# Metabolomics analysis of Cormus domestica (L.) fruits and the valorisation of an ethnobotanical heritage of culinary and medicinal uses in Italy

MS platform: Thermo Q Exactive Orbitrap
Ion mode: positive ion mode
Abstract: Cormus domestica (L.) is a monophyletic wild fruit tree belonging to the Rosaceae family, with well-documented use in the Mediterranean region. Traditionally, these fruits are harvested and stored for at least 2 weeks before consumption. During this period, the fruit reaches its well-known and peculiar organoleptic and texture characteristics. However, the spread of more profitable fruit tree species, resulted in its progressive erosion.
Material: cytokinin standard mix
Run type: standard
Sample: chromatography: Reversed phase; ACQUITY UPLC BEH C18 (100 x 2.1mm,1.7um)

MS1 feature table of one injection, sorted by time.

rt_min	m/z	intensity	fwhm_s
12.14	255.149	3.5e5	11
12.14	125.107	3.1e5	3
12.14	210.905	3.1e5	4
12.14	136.969	3.0e5	5
12.14	249.109	2.8e5	7
12.14	437.345	2.8e5	5
12.14	132.102	3.6e5	3
12.14	172.094	3.2e5	8
12.14	289.177	3.0e5	2
12.14	281.136	2.8e5	2
12.15	477.427	5.5e5	3
12.15	193.131	3.4e5	9
12.15	162.030	2.6e5	2
12.16	659.521	6.0e5	3
12.16	117.147	4.0e5	7
12.16	187.094	3.9e5	10
12.16	159.967	3.2e5	9
12.16	302.859	3.1e5	3
12.16	349.234	3.9e5	18
12.16	367.245	2.9e5	3
12.17	302.245	4.4e5	9
12.17	183.062	8.3e5	113
12.17	879.740	3.5e5	4
12.17	135.992	3.0e5	6
12.17	100.958	2.9e5	8
12.18	295.151	3.5e5	7
12.19	149.018	7.7e5	13
12.19	133.040	4.3e5	7
12.19	252.960	3.2e5	3
12.19	607.474	2.6e5	3
12.20	501.375	3.0e5	5
12.20	149.006	1.0e6	22
12.20	384.871	3.6e5	8
12.20	104.107	3.2e5	9
12.21	162.991	1.1e6	10
12.21	149.006	9.0e5	12
12.21	187.057	4.1e5	28
12.21	832.820	2.8e5	3
12.21	164.946	2.8e5	7
12.21	193.008	2.8e5	2
